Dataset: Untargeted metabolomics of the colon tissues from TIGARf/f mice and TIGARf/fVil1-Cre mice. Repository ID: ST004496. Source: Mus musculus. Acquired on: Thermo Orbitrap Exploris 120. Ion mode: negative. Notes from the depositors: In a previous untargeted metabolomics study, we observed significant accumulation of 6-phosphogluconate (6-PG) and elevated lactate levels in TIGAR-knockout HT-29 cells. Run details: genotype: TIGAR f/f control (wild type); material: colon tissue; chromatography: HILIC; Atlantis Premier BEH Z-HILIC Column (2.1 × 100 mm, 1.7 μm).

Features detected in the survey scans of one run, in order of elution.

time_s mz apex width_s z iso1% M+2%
376 284.9110 2.0e6 3 - - -
376 173.0091 1.1e6 2 - - -
376 381.0477 5.4e5 4 1 18 -
376 363.0371 4.4e5 5 1 14 -
376 166.9751 3.7e5 2 - - -
376 553.1393 3.5e5 3 1 18 -
376 88.9880 5.6e5 3 - - -
376 206.9676 4.4e5 4 - - -
376 254.9912 3.5e5 3 - - -
377 338.0665 2.5e6 2 1 12 5
377 168.9894 1.3e6 4 - - -
377 303.0835 3.8e5 6 1 15 -
377 229.0466 7.5e5 3 1 12 -
377 192.0231 1.4e6 7 - - -
377 71.0139 4.8e5 7 - - -
377 236.9880 4.7e5 6 - - -
378 87.0087 1.2e6 2 - - -
378 609.1291 1.1e6 12 - - -
378 402.0803 3.7e5 3 1 14 -
378 74.0248 4.2e5 1 - - -
378 115.0037 2.1e6 7 - - -
378 317.0991 1.2e6 3 1 14 -
378 154.9751 3.7e5 4 - - -
379 271.0572 3.3e6 4 1 12 2
379 289.0678 8.5e5 4 1 12 -
379 141.0170 1.1e6 10 - - -
379 96.9696 1.0e6 4 - - -
379 85.0295 9.4e5 3 - - -
379 74.0247 4.8e5 1 - - -
379 87.0087 1.9e6 2 - - -
379 416.1419 4.8e5 4 - - -
380 85.0295 1.2e6 1 - - -
380 88.0404 1.3e6 2 - - -
380 261.0729 6.7e5 3 1 12 -
380 87.0088 2.7e6 1 - - -
380 129.0194 2.0e6 1 - - -
380 115.0037 1.5e6 2 - - -
380 168.9992 5.2e5 1 - - -
380 74.0248 4.5e5 3 - - -
381 168.9894 1.3e6 2 - - -
381 417.0694 9.9e5 4 - - -
381 535.0843 2.2e6 21 - - -
381 85.0295 2.6e6 2 - - -
381 134.0473 1.0e6 3 - - -
381 397.0833 4.1e5 4 1 15 -
382 396.0911 1.1e6 5 - - -
382 337.0405 3.2e6 8 1 11 5
382 652.1713 2.1e6 4 1 26 8
382 388.0646 6.2e5 3 1 14 -
382 113.0131 5.2e5 5 - - -
382 405.0282 4.4e5 4 - - -
383 85.0295 3.5e6 1 1 5 -
383 193.0239 2.8e6 2 - - -
383 293.9972 2.6e6 7 1 8 23
383 325.5821 1.0e6 4 2 40 -
383 336.0442 8.5e5 8 - - -
383 535.5859 8.4e5 17 2 45 -
383 154.9986 5.7e5 5 - - -
383 101.0244 4.2e5 9 - - -
383 170.0001 1.0e6 4 1 14 -
383 229.0205 5.0e5 3 - - -
383 130.9986 1.8e6 3 - - -
383 88.0404 1.3e6 2 - - -
383 273.0103 1.2e6 4 - - -
383 217.0161 1.2e6 6 1 8 -
383 254.9998 4.5e5 3 - - -
383 126.9888 6.9e5 4 - - -
383 319.0299 5.5e5 5 - - -
383 183.0150 4.2e5 4 - - -
384 141.0170 9.5e5 3 - - -
384 405.0158 8.0e5 3 1 19 14
384 764.0505 7.4e5 3 1 24 -
384 304.0610 4.6e5 4 - - -
384 296.9903 4.3e5 7 - - -
384 405.0662 4.1e5 7 - - -
384 203.9474 3.8e5 5 - - -
384 82.4525 4.2e5 2 - - -
384 125.0095 4.0e5 4 - - -
384 407.1238 3.7e5 3 - - -
384 620.0201 3.5e6 3 1 19 5
385 168.9894 1.3e6 3 - - -
385 130.9986 1.6e6 4 - - -
385 191.0147 9.2e5 5 - - -
385 74.0248 4.8e5 4 - - -
386 88.0404 1.3e6 3 - - -
386 133.0143 1.6e6 1 - - -
386 406.9920 9.3e5 5 - - -
386 372.9702 6.8e5 9 - - -
386 184.9548 3.8e5 5 - - -
386 623.4994 3.7e5 2 2 53 -
386 696.9569 3.4e5 4 1 34 27
386 217.0031 2.0e6 6 - - -
386 193.0240 1.8e6 5 - - -
386 112.0517 1.3e6 3 - - -
386 168.9894 1.3e6 2 - - -
387 392.9029 3.2e6 4 1 13 13
387 78.9591 1.8e6 4 - - -
387 493.9457 1.6e6 3 2 36 -
387 252.9604 7.1e5 4 - - -
387 746.9156 5.1e5 2 2 51 -
387 505.4306 4.2e5 3 2 101 -
387 442.9746 3.4e5 4 1 25 -
387 217.0031 2.0e6 3 - - -
387 504.9306 1.8e6 4 1 24 7
387 410.9135 1.4e6 4 1 18 12
387 168.9894 1.3e6 2 - - -
387 586.9338 7.6e5 6 - - -
387 504.9430 1.4e6 6 - - -
387 74.0247 4.6e5 2 - - -
387 363.0371 4.3e5 5 1 13 -
388 112.0124 1.9e6 2 - - -
388 526.9126 7.8e5 5 1 28 -
388 89.0244 2.3e6 8 - - -
388 88.0404 1.3e6 2 1 5 -
388 380.0514 4.9e5 4 - - -
389 87.0088 2.8e6 2 - - -
389 112.0517 1.2e6 3 - - -
389 381.0477 2.0e6 4 - - -
389 168.9894 1.3e6 1 - - -
389 141.0170 1.0e6 5 - - -
389 610.1130 4.1e5 7 - - -
389 157.0142 3.8e5 1 - - -
389 526.9251 3.8e5 4 1 13 -
390 141.0170 1.2e6 3 - - -
390 115.0037 7.7e5 2 - - -
391 133.0143 2.3e6 2 - - -
391 175.0248 1.7e6 1 - - -
391 112.0517 1.3e6 67 - - -
391 111.0106 5.7e5 1 - - -
392 157.0143 1.5e6 2 - - -
392 655.1092 8.8e5 2 1 24 -
392 133.0143 2.9e6 1 - - -
392 112.0124 1.9e6 1 - - -
392 128.0353 1.7e6 1 - - -
392 78.9590 1.7e6 4 - - -
392 175.0248 2.9e6 2 1 7 -
392 353.0038 2.6e6 3 - - -
392 179.0462 5.1e5 1 - - -
393 129.0194 3.4e6 4 1 7 -
393 157.0142 2.2e6 1 1 9 -
393 653.1550 5.2e5 2 - - -
393 184.9857 5.1e5 1 - - -
393 85.0295 2.7e6 5 - - -
393 554.1232 1.5e6 2 1 20 -
393 130.9986 1.1e6 4 - - -
393 217.0161 8.3e5 3 - - -
393 558.0378 6.9e5 3 - - -
393 160.0074 4.5e5 4 - - -
393 250.9865 4.2e5 3 - - -
393 316.0596 1.6e6 4 - - -
393 147.0299 9.3e5 3 - - -
393 154.9474 5.4e5 3 - - -
393 615.1351 3.7e5 4 1 42 -
393 86.0247 4.7e5 2 - - -
393 454.5712 4.3e5 2 - - -
393 273.0859 3.9e5 3 - - -
394 143.0462 3.0e6 3 - - -
394 273.0017 1.0e6 2 - - -
394 152.7874 7.3e5 3 - - -
394 288.0659 7.0e5 3 - - -
394 668.0639 6.4e5 7 - - -
394 146.0459 5.9e5 2 - - -
394 71.0139 5.1e5 8 - - -
394 185.0568 4.8e5 3 - - -
394 609.1288 4.1e5 3 - - -
394 661.1274 3.5e5 2 - - -
394 203.0866 2.7e6 3 - - -
394 275.0174 2.7e6 2 1 7 -
394 634.1301 1.5e6 8 - - -
394 201.0710 1.4e6 4 1 25 24
394 482.1018 1.3e6 3 1 23 -
394 96.9696 1.2e6 3 - - -
394 179.0462 1.1e6 3 - - -
394 210.0884 1.0e6 4 - - -
394 165.0405 8.6e5 5 - - -
394 296.5654 7.8e5 4 2 36 -
394 635.1213 6.5e5 4 - - -
394 653.1012 5.7e5 3 - - -
394 330.0601 5.5e5 2 - - -
394 316.5614 5.2e5 4 - - -
394 326.0428 4.4e5 7 - - -
394 240.5474 3.7e5 3 - - -
394 293.1759 3.5e5 3 - - -
394 115.0037 1.8e6 4 - - -
394 179.0561 7.4e5 13 - - -
394 197.0568 7.2e5 3 - - -
394 196.9943 4.1e5 3 - - -
394 129.0194 2.8e6 2 - - -
394 254.9816 7.9e5 2 - - -
394 356.3866 4.6e5 4 - - -
394 270.0290 3.9e5 2 - - -
394 297.0613 3.8e5 5 - - -
395 286.0504 3.4e6 5 1 14 -
395 226.9419 3.3e6 3 - - -
395 156.9364 1.9e6 3 - - -
395 244.9525 1.1e6 4 - - -
395 134.0472 6.7e5 5 - - -
395 283.2643 4.6e5 4 - - -
395 166.9753 3.0e6 2 - - -
395 148.9645 1.0e6 3 - - -
